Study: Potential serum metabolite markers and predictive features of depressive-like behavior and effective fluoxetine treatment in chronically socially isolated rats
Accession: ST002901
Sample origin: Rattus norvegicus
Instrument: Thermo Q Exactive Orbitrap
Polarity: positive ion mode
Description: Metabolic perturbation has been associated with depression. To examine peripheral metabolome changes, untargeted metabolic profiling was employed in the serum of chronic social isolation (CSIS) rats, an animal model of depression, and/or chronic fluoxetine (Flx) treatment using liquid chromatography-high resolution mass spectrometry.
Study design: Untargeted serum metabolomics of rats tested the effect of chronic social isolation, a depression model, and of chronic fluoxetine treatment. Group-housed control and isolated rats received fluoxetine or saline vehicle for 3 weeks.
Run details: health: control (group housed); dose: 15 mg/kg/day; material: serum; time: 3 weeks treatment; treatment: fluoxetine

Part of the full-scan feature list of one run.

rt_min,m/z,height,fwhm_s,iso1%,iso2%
6.62,251.048,5.6e4,20,-,-
6.62,179.118,5.1e4,30,-,-
6.62,175.086,5.0e4,20,-,-
6.62,257.113,4.4e4,30,-,-
6.62,85.039,4.3e4,66,-,-
6.62,232.154,4.0e4,27,-,-
6.62,162.023,3.8e4,13,-,-
6.62,186.981,3.5e4,40,-,-
6.62,183.038,3.3e4,33,-,-
6.62,101.072,2.8e4,43,-,-
6.62,169.042,2.5e4,27,-,-
6.67,224.095,1.3e6,13,-,-
6.67,166.053,1.0e6,13,-,-
6.67,166.086,9.5e5,20,11,6
6.67,120.081,9.1e5,20,8,-
6.67,86.096,8.4e5,27,-,-
6.67,200.164,5.3e5,23,11,-
6.67,213.123,5.3e5,20,11,-
6.67,188.128,3.8e5,27,10,-
6.67,130.122,2.6e5,13,-,-
6.67,463.165,2.5e5,13,-,-
6.67,127.039,2.4e5,47,-,-
6.67,358.112,2.1e5,13,-,-
6.67,312.216,1.9e5,20,-,-
6.67,456.331,1.6e5,13,-,-
6.67,213.983,1.6e5,23,-,-
6.67,435.205,1.4e5,20,-,-
6.67,126.022,1.3e5,13,-,-
6.67,101.107,1.3e5,10,-,-
6.67,122.027,1.3e5,17,-,-
6.67,172.956,1.2e5,20,-,-
6.67,140.070,1.1e5,13,-,-
6.67,436.209,7.3e4,13,-,-
6.67,137.998,6.0e4,27,-,-
6.67,144.138,5.6e4,40,-,-
6.67,103.054,4.0e4,20,-,-
6.67,215.979,3.9e4,33,-,-
6.67,92.110,3.8e4,43,-,-
6.67,128.951,2.5e4,43,-,-
6.73,184.064,1.5e6,13,-,-
6.73,216.159,1.4e6,13,-,-
6.73,218.113,1.3e6,13,-,-
6.73,157.141,1.2e6,13,-,-
6.73,84.081,1.0e6,30,-,-
6.73,201.087,9.1e5,13,13,-
6.73,158.117,6.9e5,13,-,-
6.73,159.076,6.2e5,13,-,-
6.73,116.070,5.5e5,57,7,-
6.73,321.126,1.4e5,13,-,-
6.73,325.052,1.3e5,17,-,-
6.73,83.080,1.1e5,40,-,-
6.73,275.138,1.0e5,13,-,-
6.73,114.055,9.2e4,17,-,-
6.73,140.082,8.9e4,17,-,-
6.73,113.071,7.9e4,10,-,-
6.73,186.059,7.2e4,20,-,-
6.73,205.097,7.1e4,13,-,-
6.73,139.111,4.3e4,30,-,-
6.73,89.042,2.8e4,33,-,-
6.78,84.057,1.1e6,73,-,-
6.78,130.086,5.4e5,162,-,-
6.78,274.201,4.7e5,23,-,-
6.78,286.201,4.7e5,13,15,-
6.78,459.181,1.3e5,13,-,-
6.78,271.092,1.3e5,17,-,-
6.78,322.091,1.2e5,23,-,-
6.78,181.133,1.2e5,27,-,-
6.78,409.178,1.1e5,13,-,-
6.78,170.117,1.0e5,27,-,-
6.78,83.040,1.0e5,73,-,-
6.78,88.112,9.7e4,50,-,-
6.78,368.424,8.8e4,50,-,-
6.78,314.091,8.7e4,13,-,-
6.78,141.113,8.3e4,109,-,-
6.78,827.588,8.3e4,17,-,-
6.78,201.991,7.4e4,56,-,-
6.78,229.118,5.2e4,13,-,-
6.78,384.346,4.8e4,43,-,-
6.78,216.069,4.3e4,23,-,-
6.78,103.069,4.2e4,53,-,-
6.78,214.143,4.1e4,33,-,-
6.78,489.313,3.7e4,13,-,-
6.78,285.334,3.1e4,76,-,-
6.78,67.029,3.0e4,56,-,-
6.84,776.557,8.3e5,10,51,-
6.84,806.604,3.3e5,10,50,-
6.84,804.589,2.9e5,10,66,-
6.84,808.619,2.1e5,20,57,-
6.84,458.178,1.9e5,20,-,-
6.84,155.118,1.5e5,17,-,-
6.84,61.041,6.6e4,43,-,-
6.84,186.149,5.9e4,30,-,-
6.84,79.990,5.4e4,37,-,-
6.84,822.597,5.4e4,23,-,-
6.84,338.341,3.8e4,24,-,-
6.84,256.098,3.5e4,13,-,-
6.84,123.080,3.3e4,23,-,-
6.90,752.557,1.6e6,13,48,-
6.90,750.541,1.2e6,13,50,-
6.90,302.305,9.9e5,10,-,-
6.90,780.588,7.3e5,13,52,-
6.90,748.526,6.3e5,13,48,-
6.90,778.572,4.6e5,13,53,-
6.90,74.096,2.7e5,17,-,-
6.90,738.541,1.3e5,10,-,-
6.90,766.571,7.4e4,10,-,-
6.90,61.041,4.7e4,17,-,-
6.95,533.324,1.0e6,13,29,-
6.95,724.526,8.2e5,10,50,30
6.95,340.102,6.0e5,13,16,-
6.95,262.128,5.0e5,13,-,-
6.95,286.152,4.0e5,13,-,-
6.95,160.097,2.1e5,13,-,-
6.95,272.185,1.4e5,17,-,-
6.95,289.154,1.3e5,33,-,-
6.95,244.118,1.2e5,17,-,-
6.95,792.552,1.1e5,20,47,-
6.95,244.190,7.8e4,17,-,-
6.95,790.536,6.8e4,20,-,-
6.95,216.123,5.8e4,13,-,-
7.01,627.533,1.5e6,20,44,11
7.01,768.552,1.2e6,13,47,-
7.01,887.562,6.6e5,20,53,15
7.01,740.521,5.9e5,13,43,-
7.01,766.536,3.4e5,20,41,-
7.01,890.572,1.7e5,17,43,-
7.01,430.973,9.3e4,10,-,-
7.01,613.518,7.5e4,17,-,-
7.01,306.099,2.6e4,23,-,-
7.06,876.557,1.2e6,20,48,29
7.06,754.571,5.8e5,17,48,14
7.06,599.502,5.5e5,20,42,-
7.06,742.536,4.4e5,10,42,-
7.06,242.094,4.0e5,13,-,-
7.06,782.602,3.8e5,17,43,16
7.06,859.530,2.2e5,23,58,-
7.06,83.052,2.1e5,30,-,-
7.06,83.068,1.9e5,27,-,-
7.06,728.557,1.5e5,13,-,-
7.06,810.633,1.4e5,20,-,-
7.06,468.368,1.3e5,13,-,-
7.06,244.091,1.3e5,13,-,-
7.06,824.613,3.3e4,13,-,-
7.06,623.501,2.8e4,13,-,-
7.12,744.552,1.4e6,14,48,17
7.12,716.521,1.1e6,10,44,22
7.12,444.368,3.7e5,14,-,-
7.12,442.352,2.3e5,17,29,-
7.12,730.572,1.9e5,14,37,-
7.12,796.583,1.9e5,17,43,-
7.12,440.336,1.8e5,20,-,-
7.12,108.057,1.5e5,17,-,-
7.12,601.517,1.5e5,23,44,-
7.12,758.603,1.4e5,17,43,-
7.12,702.541,1.1e5,14,-,-
7.12,794.566,8.7e4,30,57,-
7.12,820.582,3.3e4,24,-,-
7.18,279.170,1.7e6,10,15,-
7.18,852.557,1.4e6,13,44,24
7.18,84.057,1.4e6,20,-,-
7.18,294.169,1.2e6,10,-,-
7.18,880.588,9.8e5,17,50,21
7.18,885.546,6.9e5,17,46,-
7.18,575.502,6.4e5,13,43,-
7.18,354.227,5.7e5,10,-,-
7.18,134.081,5.4e5,13,-,-
7.18,303.070,5.1e5,23,-,-
7.18,603.534,5.0e5,20,41,13
7.18,275.175,4.4e5,13,-,-
7.18,258.169,4.2e5,13,21,-
7.18,416.336,4.1e5,13,-,-
7.18,835.530,3.6e5,13,46,24
7.18,857.515,2.4e5,17,53,-
7.18,625.517,2.3e5,23,43,-
7.18,863.562,2.1e5,17,53,-
7.18,330.226,1.9e5,13,-,-
7.18,764.520,1.5e5,27,54,-
7.18,414.320,1.3e5,13,-,-
7.18,87.091,1.3e5,20,-,-
7.18,577.517,1.3e5,13,-,-
7.18,732.586,1.1e5,10,-,-
7.18,866.574,9.6e4,10,-,-
7.18,192.159,9.2e4,20,-,-
7.18,597.486,7.6e4,17,-,-
7.18,325.175,7.2e4,30,-,-
7.18,760.617,6.3e4,17,-,-
7.18,167.118,5.9e4,23,-,-
7.18,110.054,4.7e4,14,-,-
7.18,782.530,3.5e4,27,-,-
7.23,267.115,6.7e5,13,-,-
7.23,202.143,3.5e5,17,-,-
7.23,292.157,3.2e5,13,-,-
7.23,247.167,2.6e5,10,-,-
7.23,772.582,1.8e5,13,-,-
7.23,198.149,1.7e5,13,-,-
7.23,129.102,1.6e5,13,-,-
7.23,85.027,1.3e5,20,-,-
7.23,146.117,9.8e4,13,-,-
7.23,168.138,9.7e4,20,-,-
7.23,833.514,8.6e4,26,-,-
